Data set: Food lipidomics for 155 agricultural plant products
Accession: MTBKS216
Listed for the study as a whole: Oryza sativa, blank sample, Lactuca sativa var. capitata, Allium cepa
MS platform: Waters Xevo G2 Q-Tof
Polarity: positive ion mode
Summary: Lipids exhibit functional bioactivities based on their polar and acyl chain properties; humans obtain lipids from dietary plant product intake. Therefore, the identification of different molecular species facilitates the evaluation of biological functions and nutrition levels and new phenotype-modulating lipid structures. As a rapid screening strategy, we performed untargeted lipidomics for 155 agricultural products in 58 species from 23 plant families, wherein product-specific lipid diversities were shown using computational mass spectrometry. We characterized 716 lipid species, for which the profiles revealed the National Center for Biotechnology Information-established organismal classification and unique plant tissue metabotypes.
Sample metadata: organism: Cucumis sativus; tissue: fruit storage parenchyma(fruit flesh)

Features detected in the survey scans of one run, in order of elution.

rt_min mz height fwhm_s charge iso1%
2.51 199.175 4.1e2 3 - -
2.51 125.112 3.8e2 6 - -
2.53 348.316 7.1e2 3 - -
2.53 690.490 4.1e2 6 - -
2.54 155.116 4.2e2 3 - -
2.55 603.452 5.8e2 4 - -
2.55 255.224 3.7e2 5 - -
2.56 1158.013 7.7e2 4 3 196
2.56 654.437 5.8e2 5 - -
2.56 812.544 5.1e2 3 - -
2.56 567.395 6.7e2 6 - -
2.56 188.957 6.2e2 6 - -
2.56 139.125 5.0e2 3 - -
2.56 679.472 4.8e2 7 - -
2.58 599.412 9.7e2 7 - -
2.58 181.125 5.1e2 9 - -
2.58 371.098 4.3e2 7 - -
2.58 798.484 3.8e2 4 - -
2.59 170.131 8.9e2 7 - -
2.59 199.171 7.0e2 8 - -
2.59 678.490 6.2e2 5 - -
2.60 591.430 9.2e2 3 - -
2.60 585.422 7.1e2 10 - -
2.61 828.524 9.5e2 3 - -
2.61 821.527 6.2e2 3 - -
2.62 357.303 8.5e2 3 - -
2.63 820.551 9.7e2 6 - -
2.64 419.783 4.6e2 4 2 54
2.64 129.103 4.2e2 3 - -
2.64 812.551 3.6e2 3 - -
2.64 678.476 4.6e2 3 - -
2.65 190.960 1.0e3 6 - -
2.65 371.103 3.3e2 1 - -
2.66 271.275 8.7e2 12 - -
2.66 813.525 3.4e2 2 - -
2.67 821.555 6.8e2 6 - -
2.67 128.107 5.4e2 1 - -
2.68 608.279 8.2e2 2 - -
2.68 284.232 4.8e2 1 - -
2.68 328.321 7.6e2 4 - -
2.68 151.128 3.5e2 7 - -
2.69 170.125 4.5e2 6 - -
2.69 387.142 3.9e2 3 - -
2.69 425.339 3.5e2 4 - -
2.69 219.179 3.3e2 2 - -
2.69 283.228 9.8e2 2 - -
2.69 812.550 4.3e2 1 - -
2.69 129.072 3.5e2 1 - -
2.69 822.556 3.3e2 3 - -
2.69 389.141 3.3e2 3 - -
2.69 271.271 8.0e2 3 - -
2.69 788.526 4.0e2 5 - -
2.69 1073.226 3.5e2 2 - -
2.69 387.152 3.3e2 2 - -
2.69 335.170 3.2e2 2 - -
2.70 188.960 8.9e2 6 - -
2.70 149.028 4.9e2 7 - -
2.70 125.110 3.8e2 7 - -
2.70 829.523 3.3e2 3 - -
2.71 599.411 5.4e2 4 - -
2.71 197.001 3.3e2 2 - -
2.72 848.579 5.2e2 5 - -
2.73 193.159 1.1e3 3 - -
2.73 211.167 1.1e3 3 - -
2.73 445.402 9.2e2 4 - -
2.73 444.377 5.8e2 4 - -
2.73 199.168 5.8e2 3 - -
2.73 209.154 5.0e2 2 - -
2.73 175.148 4.2e2 4 - -
2.73 181.125 3.3e2 4 - -
2.74 986.600 6.8e2 4 - -
2.75 678.463 5.2e2 2 - -
2.75 125.105 3.7e2 3 - -
2.76 199.175 4.0e2 3 - -
2.78 279.161 4.7e2 4 - -
2.78 794.532 9.4e2 6 - -
2.79 129.105 3.4e2 9 - -
2.79 788.545 3.2e2 3 - -
2.79 171.150 7.9e2 12 - -
2.79 170.130 7.5e2 5 - -
2.79 428.364 6.6e2 2 - -
2.79 842.558 6.0e2 5 - -
2.79 794.511 5.2e2 3 - -
2.80 811.535 1.0e3 3 1 52
2.80 714.510 4.7e2 3 - -
2.80 800.509 1.3e3 2 1 32
2.80 690.505 5.7e2 2 - -
2.80 190.956 1.1e3 3 - -
2.80 795.529 8.1e2 1 - -
2.80 794.545 4.9e2 4 - -
2.80 788.526 3.2e2 4 - -
2.81 792.516 5.2e2 2 - -
2.81 183.148 4.8e2 3 - -
2.81 566.397 4.1e2 2 - -
2.82 823.552 5.9e2 1 - -
2.82 777.516 4.3e2 2 1 52
2.82 567.388 3.8e2 7 - -
2.83 792.530 6.4e2 3 - -
2.83 128.109 6.0e2 6 - -
2.83 199.172 5.0e2 3 - -
